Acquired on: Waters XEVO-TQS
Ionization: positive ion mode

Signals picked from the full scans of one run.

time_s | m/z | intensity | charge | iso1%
475 | 252.429 | 2.0e7 | - | -
476 | 235.784 | 1.6e7 | - | -
478 | 250.829 | 3.6e7 | - | -
478 | 533.965 | 1.8e7 | - | -
479 | 534.221 | 2.0e7 | - | -
479 | 578.324 | 1.9e7 | - | -
479 | 533.837 | 1.7e7 | - | -
479 | 490.245 | 1.6e7 | - | -
480 | 250.957 | 3.7e7 | - | -
480 | 251.085 | 3.4e7 | - | -
480 | 251.149 | 3.0e7 | - | -
480 | 234.120 | 1.7e7 | - | -
480 | 235.848 | 1.7e7 | - | -
482 | 324.577 | 1.7e7 | - | -
482 | 236.104 | 1.6e7 | - | -
482 | 322.721 | 1.6e7 | - | -
482 | 621.786 | 1.5e7 | - | -
483 | 252.685 | 3.4e7 | - | -
487 | 578.196 | 2.1e7 | - | -
488 | 534.285 | 2.0e7 | - | -
488 | 534.157 | 2.0e7 | - | -
488 | 117.985 | 1.7e7 | - | -
488 | 117.857 | 1.7e7 | - | -
488 | 149.868 | 1.5e7 | - | -
489 | 233.992 | 1.9e7 | - | -
489 | 118.177 | 1.8e7 | - | -
491 | 622.042 | 1.9e7 | - | -
491 | 490.373 | 1.6e7 | - | -
492 | 324.705 | 1.7e7 | - | -
492 | 666.016 | 1.6e7 | - | -
493 | 533.901 | 1.8e7 | - | -
494 | 710.118 | 1.7e7 | - | -
494 | 666.272 | 1.6e7 | - | -
494 | 666.336 | 1.6e7 | - | -
495 | 666.208 | 1.6e7 | - | -
496 | 149.996 | 1.7e7 | - | -
497 | 233.864 | 1.9e7 | - | -
497 | 533.773 | 1.6e7 | - | -
498 | 534.093 | 2.0e7 | - | -
498 | 233.800 | 1.9e7 | - | -
500 | 235.912 | 1.9e7 | - | -
500 | 621.914 | 1.8e7 | - | -
501 | 622.298 | 2.0e7 | - | -
501 | 622.106 | 1.9e7 | - | -
501 | 118.241 | 1.8e7 | - | -
502 | 233.928 | 2.0e7 | - | -
502 | 118.113 | 1.9e7 | - | -
502 | 235.720 | 1.8e7 | - | -
502 | 621.850 | 1.7e7 | - | -
503 | 577.876 | 1.8e7 | - | -
503 | 145.067 | 1.6e7 | - | -
504 | 490.309 | 1.7e7 | - | -
505 | 145.131 | 1.7e7 | - | -
506 | 234.056 | 1.8e7 | - | -
506 | 446.013 | 1.5e7 | - | -
506 | 446.141 | 1.5e7 | - | -
507 | 233.736 | 2.0e7 | - | -
510 | 233.672 | 1.8e7 | - | -
510 | 534.413 | 1.8e7 | - | -
512 | 578.132 | 2.1e7 | - | -
514 | 534.349 | 1.9e7 | - | -
514 | 578.452 | 1.6e7 | - | -
516 | 178.806 | 3.6e7 | - | -
516 | 621.978 | 1.7e7 | - | -
516 | 180.727 | 1.7e7 | - | -
518 | 181.047 | 1.9e7 | - | -
518 | 149.932 | 1.8e7 | - | -
520 | 578.004 | 2.0e7 | - | -
520 | 578.068 | 2.0e7 | - | -
520 | 577.812 | 1.8e7 | - | -
521 | 162.097 | 2.2e7 | - | -
521 | 161.905 | 2.0e7 | - | -
521 | 150.125 | 1.7e7 | - | -
521 | 150.189 | 1.6e7 | - | -
522 | 117.921 | 1.7e7 | - | -
522 | 489.989 | 1.7e7 | - | -
523 | 178.998 | 3.4e7 | - | -
523 | 235.656 | 1.7e7 | - | -
524 | 578.388 | 1.8e7 | - | -
524 | 181.175 | 1.7e7 | - | -
524 | 180.791 | 1.6e7 | - | -
525 | 622.234 | 1.8e7 | - | -
525 | 180.983 | 1.8e7 | - | -
525 | 180.855 | 1.7e7 | - | -
525 | 181.239 | 1.6e7 | - | -
525 | 489.861 | 1.6e7 | - | -
525 | 577.748 | 1.5e7 | - | -
525 | 446.333 | 1.5e7 | - | -
527 | 577.940 | 1.9e7 | - | -
531 | 622.362 | 1.9e7 | - | -
532 | 622.426 | 1.6e7 | - | -
534 | 180.919 | 1.7e7 | - | -
534 | 490.437 | 1.6e7 | - | -
534 | 754.026 | 1.5e7 | - | -
537 | 179.062 | 3.8e7 | - | -
537 | 178.934 | 3.4e7 | - | -
537 | 179.190 | 3.3e7 | - | -
537 | 178.678 | 2.7e7 | - | -
538 | 178.870 | 3.6e7 | - | -
538 | 179.126 | 3.3e7 | - | -
538 | 178.742 | 2.8e7 | - | -
538 | 179.254 | 2.8e7 | - | -
538 | 178.614 | 2.4e7 | - | -
538 | 179.318 | 2.2e7 | - | -
538 | 178.550 | 2.0e7 | - | -
538 | 161.777 | 1.9e7 | - | -
538 | 181.111 | 1.6e7 | - | -
540 | 578.260 | 1.9e7 | - | -
540 | 666.400 | 1.5e7 | - | -
542 | 233.608 | 1.8e7 | - | -
542 | 161.713 | 1.8e7 | - | -
542 | 235.976 | 1.7e7 | - | -
542 | 446.205 | 1.5e7 | - | -
543 | 235.592 | 1.6e7 | - | -
545 | 324.769 | 1.7e7 | - | -
545 | 490.117 | 1.6e7 | - | -
545 | 324.961 | 1.6e7 | - | -
546 | 236.040 | 1.8e7 | - | -
546 | 233.544 | 1.5e7 | - | -
547 | 324.513 | 1.6e7 | - | -
548 | 250.509 | 2.9e7 | - | -
548 | 339.941 | 2.2e7 | - | -
548 | 324.897 | 1.9e7 | - | -
548 | 325.025 | 1.6e7 | - | -
549 | 252.557 | 2.9e7 | - | -
549 | 250.445 | 2.4e7 | - | -
549 | 324.641 | 1.8e7 | - | -
550 | 250.701 | 3.5e7 | - | -
550 | 252.749 | 3.4e7 | - | -
550 | 343.910 | 1.5e7 | - | -
551 | 324.833 | 2.0e7 | - | -
551 | 611.289 | 1.7e7 | - | -
551 | 326.626 | 1.6e7 | - | -
551 | 751.082 | 1.6e7 | - | -
552 | 341.413 | 2.2e7 | - | -
552 | 611.353 | 1.8e7 | - | -
552 | 611.225 | 1.7e7 | - | -
552 | 611.545 | 1.6e7 | - | -
552 | 240.138 | 1.6e7 | - | -
552 | 611.737 | 1.6e7 | - | -
552 | 250.381 | 1.5e7 | - | -
554 | 250.637 | 3.4e7 | - | -
554 | 341.669 | 2.9e7 | - | -
554 | 251.213 | 2.5e7 | - | -
554 | 342.053 | 2.4e7 | - | -
554 | 339.749 | 2.1e7 | - | -
554 | 611.033 | 2.1e7 | - | -
554 | 610.649 | 2.0e7 | - | -
554 | 610.969 | 2.0e7 | - | -
554 | 388.080 | 1.7e7 | - | -
555 | 253.069 | 3.2e7 | - | -
555 | 341.861 | 3.1e7 | - | -
555 | 341.797 | 2.9e7 | - | -
555 | 611.097 | 2.0e7 | - | -
555 | 609.433 | 2.0e7 | - | -
555 | 612.057 | 1.7e7 | - | -
556 | 684.130 | 1.3e8 | - | -
556 | 684.322 | 1.2e8 | - | -
556 | 684.514 | 1.1e8 | - | -
556 | 684.835 | 1.1e8 | - | -
556 | 684.963 | 1.1e8 | - | -
556 | 685.155 | 1.0e8 | - | -
556 | 685.667 | 9.1e7 | - | -
556 | 685.539 | 8.9e7 | - | -
556 | 685.475 | 8.9e7 | - | -
556 | 685.795 | 8.9e7 | - | -
556 | 685.923 | 8.9e7 | - | -
556 | 685.347 | 8.7e7 | - | -
556 | 685.603 | 8.5e7 | - | -
556 | 686.243 | 6.9e7 | - | -
556 | 686.563 | 4.6e7 | - | -
556 | 686.819 | 4.1e7 | - | -
556 | 686.883 | 4.0e7 | - | -
556 | 341.605 | 2.7e7 | - | -
556 | 341.925 | 2.6e7 | - | -
556 | 339.877 | 2.4e7 | - | -
556 | 339.621 | 2.2e7 | - | -
556 | 687.715 | 2.0e7 | - | -
556 | 342.117 | 2.0e7 | - | -
556 | 688.163 | 1.8e7 | - | -
556 | 611.993 | 1.7e7 | - | -
557 | 684.002 | 1.3e8 | - | -
557 | 683.938 | 1.3e8 | - | -
557 | 683.874 | 1.3e8 | - | -
557 | 683.810 | 1.3e8 | - | -
557 | 683.746 | 1.3e8 | - | -
557 | 683.682 | 1.3e8 | - | -
557 | 684.066 | 1.3e8 | - | -
557 | 684.195 | 1.3e8 | - | -
557 | 683.618 | 1.3e8 | - | -
557 | 684.258 | 1.3e8 | - | -
557 | 683.554 | 1.3e8 | - | -
557 | 684.387 | 1.2e8 | - | -
557 | 684.450 | 1.2e8 | - | -
557 | 684.899 | 1.2e8 | - | -
557 | 683.490 | 1.2e8 | - | -
557 | 684.643 | 1.1e8 | - | -
557 | 684.579 | 1.1e8 | - | -
557 | 684.771 | 1.1e8 | - | -
557 | 684.706 | 1.0e8 | - | -
557 | 685.091 | 9.9e7 | - | -
557 | 685.859 | 9.1e7 | - | -
557 | 685.411 | 8.9e7 | - | -
557 | 683.426 | 8.9e7 | - | -
557 | 685.219 | 8.8e7 | - | -
557 | 685.283 | 8.8e7 | - | -
557 | 686.051 | 8.6e7 | - | -
557 | 686.115 | 8.4e7 | - | -
557 | 686.179 | 7.4e7 | - | -
557 | 686.307 | 6.4e7 | - | -
557 | 686.435 | 5.5e7 | - | -
557 | 686.371 | 5.5e7 | - | -
557 | 683.362 | 5.3e7 | - | -
557 | 686.499 | 4.6e7 | - | -
557 | 686.947 | 4.6e7 | - | -
557 | 686.691 | 4.2e7 | - | -
557 | 686.627 | 4.2e7 | - | -
557 | 687.075 | 4.0e7 | - | -
557 | 687.011 | 4.0e7 | - | -
557 | 687.139 | 3.4e7 | - | -
557 | 687.267 | 3.3e7 | - | -
557 | 687.203 | 3.3e7 | - | -
557 | 341.733 | 3.0e7 | - | -
557 | 683.298 | 2.8e7 | - | -
557 | 341.541 | 2.7e7 | - | -
557 | 339.813 | 2.4e7 | - | -
557 | 340.005 | 2.3e7 | - | -
557 | 687.651 | 2.2e7 | - | -
557 | 688.035 | 2.2e7 | - | -
557 | 687.843 | 2.1e7 | - | -
558 | 758.187 | 1.3e8 | - | -
558 | 758.123 | 1.3e8 | - | -
558 | 757.995 | 1.3e8 | - | -
558 | 758.059 | 1.3e8 | - | -
558 | 757.931 | 1.3e8 | - | -
558 | 757.867 | 1.3e8 | - | -
558 | 757.803 | 1.3e8 | - | -
558 | 685.027 | 1.1e8 | - | -
558 | 685.987 | 8.7e7 | - | -
558 | 685.731 | 8.7e7 | - | -
558 | 686.755 | 4.0e7 | - | -
558 | 687.331 | 2.7e7 | - | -
558 | 687.459 | 2.4e7 | - | -
558 | 687.523 | 2.2e7 | - | -
558 | 687.907 | 2.1e7 | - | -
558 | 687.779 | 2.0e7 | - | -
558 | 339.557 | 2.0e7 | - | -
558 | 687.587 | 1.9e7 | - | -
558 | 688.099 | 1.7e7 | - | -
559 | 758.379 | 1.3e8 | - | -
559 | 759.019 | 1.3e8 | - | -
559 | 757.547 | 1.3e8 | - | -
559 | 757.611 | 1.3e8 | - | -
559 | 757.739 | 1.3e8 | - | -
559 | 757.675 | 1.3e8 | - | -
559 | 341.989 | 2.6e7 | - | -
559 | 687.395 | 2.5e7 | - | -
559 | 339.685 | 2.2e7 | - | -
559 | 341.349 | 2.0e7 | - | -
559 | 687.971 | 1.9e7 | - | -
560 | 758.699 | 1.3e8 | - | -
560 | 758.635 | 1.3e8 | - | -
560 | 758.571 | 1.3e8 | - | -
560 | 758.507 | 1.3e8 | - | -
560 | 758.443 | 1.3e8 | - | -
560 | 758.315 | 1.3e8 | - | -
560 | 758.251 | 1.3e8 | - | -
560 | 758.763 | 1.3e8 | - | -
560 | 758.827 | 1.3e8 | - | -
560 | 758.891 | 1.3e8 | - | -
560 | 758.955 | 1.3e8 | - | -
560 | 759.083 | 1.3e8 | - | -
560 | 341.477 | 2.5e7 | - | -
561 | 760.043 | 1.3e8 | - | -
561 | 759.979 | 1.3e8 | - | -
561 | 759.915 | 1.3e8 | - | -
561 | 759.851 | 1.3e8 | - | -
561 | 759.787 | 1.3e8 | - | -
561 | 759.723 | 1.3e8 | - | -
561 | 759.595 | 1.3e8 | - | -
561 | 759.467 | 1.3e8 | - | -
561 | 759.211 | 1.3e8 | - | -
561 | 759.147 | 1.3e8 | - | -
561 | 757.483 | 1.3e8 | - | -
561 | 760.235 | 1.3e8 | - | -
561 | 757.355 | 1.1e8 | - | -
561 | 761.515 | 5.2e7 | - | -
561 | 761.835 | 4.4e7 | - | -
561 | 762.027 | 4.3e7 | - | -
561 | 799.151 | 3.7e7 | - | -
561 | 799.407 | 3.7e7 | - | -
561 | 799.279 | 3.6e7 | - | -
561 | 799.343 | 3.5e7 | - | -
561 | 799.663 | 3.4e7 | - | -
561 | 799.471 | 3.3e7 | - | -
561 | 799.599 | 3.2e7 | - | -
561 | 762.283 | 3.1e7 | - | -
561 | 800.111 | 3.0e7 | - | -
561 | 800.879 | 2.5e7 | - | -
561 | 800.815 | 2.5e7 | - | -
561 | 800.303 | 2.5e7 | - | -
561 | 801.199 | 2.4e7 | - | -
561 | 762.539 | 2.1e7 | - | -
562 | 760.171 | 1.3e8 | - | -
562 | 759.659 | 1.3e8 | - | -
562 | 759.531 | 1.3e8 | - | -
562 | 759.403 | 1.3e8 | - | -
562 | 759.339 | 1.3e8 | - | -
562 | 759.275 | 1.3e8 | - | -
562 | 760.491 | 1.0e8 | - | -
562 | 760.555 | 1.0e8 | - | -
562 | 761.003 | 9.0e7 | - | -
562 | 761.195 | 7.6e7 | - | -
562 | 761.451 | 5.5e7 | - | -
562 | 761.707 | 4.6e7 | - | -
562 | 799.983 | 3.1e7 | - | -
562 | 757.227 | 2.8e7 | - | -
562 | 800.943 | 2.7e7 | - | -
562 | 762.411 | 2.5e7 | - | -
562 | 798.383 | 2.5e7 | - | -
562 | 801.135 | 2.2e7 | - | -
563 | 760.107 | 1.3e8 | - | -
563 | 757.419 | 1.3e8 | - | -
563 | 760.363 | 1.3e8 | - | -
563 | 760.427 | 1.2e8 | - | -
563 | 760.875 | 9.8e7 | - | -
563 | 760.683 | 9.5e7 | - | -
563 | 760.811 | 9.5e7 | - | -
563 | 760.619 | 9.4e7 | - | -
563 | 760.747 | 9.2e7 | - | -
563 | 760.939 | 9.2e7 | - | -
563 | 761.067 | 8.8e7 | - | -
563 | 761.131 | 8.3e7 | - | -
563 | 761.259 | 6.8e7 | - | -
563 | 761.323 | 6.5e7 | - | -
563 | 761.387 | 6.1e7 | - | -
563 | 757.291 | 5.8e7 | - | -
563 | 761.579 | 5.2e7 | - | -
563 | 761.643 | 4.9e7 | - | -
563 | 761.771 | 4.7e7 | - | -
563 | 761.899 | 4.7e7 | - | -
563 | 762.091 | 4.4e7 | - | -
563 | 798.959 | 4.3e7 | - | -
563 | 798.831 | 4.3e7 | - | -
563 | 761.963 | 4.2e7 | - | -
563 | 799.023 | 4.2e7 | - | -
563 | 762.155 | 4.2e7 | - | -
563 | 762.219 | 4.1e7 | - | -
563 | 799.087 | 4.1e7 | - | -
563 | 798.575 | 4.0e7 | - | -
563 | 798.895 | 4.0e7 | - | -
563 | 798.639 | 3.7e7 | - | -
563 | 798.511 | 3.5e7 | - | -
563 | 799.791 | 3.3e7 | - | -
563 | 799.727 | 3.2e7 | - | -
563 | 799.855 | 3.2e7 | - | -
563 | 762.347 | 3.1e7 | - | -
563 | 799.535 | 3.1e7 | - | -
563 | 799.919 | 3.1e7 | - | -
563 | 798.447 | 2.9e7 | - | -
563 | 800.495 | 2.7e7 | - | -
563 | 800.367 | 2.7e7 | - | -
563 | 800.687 | 2.6e7 | - | -
563 | 800.623 | 2.5e7 | - | -
563 | 800.431 | 2.5e7 | - | -
563 | 800.751 | 2.4e7 | - | -
564 | 760.299 | 1.3e8 | - | -
564 | 798.703 | 4.0e7 | - | -
564 | 798.767 | 3.9e7 | - | -
564 | 799.215 | 3.6e7 | - | -
564 | 800.047 | 3.0e7 | - | -
564 | 800.175 | 2.9e7 | - | -
564 | 800.239 | 2.6e7 | - | -
564 | 801.071 | 2.5e7 | - | -
564 | 801.007 | 2.5e7 | - | -
564 | 800.559 | 2.4e7 | - | -
564 | 358.505 | 1.9e7 | - | -
565 | 516.362 | 2.5e7 | - | -
565 | 762.475 | 2.4e7 | - | -
565 | 516.554 | 2.3e7 | - | -
565 | 516.490 | 2.2e7 | - | -
565 | 516.618 | 2.2e7 | - | -
568 | 831.858 | 1.3e8 | - | -
568 | 831.986 | 1.3e8 | - | -
568 | 835.698 | 3.9e7 | - | -
568 | 836.018 | 3.6e7 | - | -
568 | 835.890 | 3.5e7 | - | -
569 | 831.602 | 1.3e8 | - | -
569 | 831.666 | 1.3e8 | - | -
569 | 831.730 | 1.3e8 | - | -
569 | 831.794 | 1.3e8 | - | -
569 | 831.922 | 1.3e8 | - | -
569 | 832.050 | 1.3e8 | - | -
569 | 832.114 | 1.3e8 | - | -
569 | 832.178 | 1.3e8 | - | -
569 | 832.242 | 1.3e8 | - | -
569 | 832.370 | 1.3e8 | - | -
569 | 832.882 | 1.3e8 | - | -
569 | 832.434 | 1.3e8 | - | -
569 | 832.754 | 1.3e8 | - | -
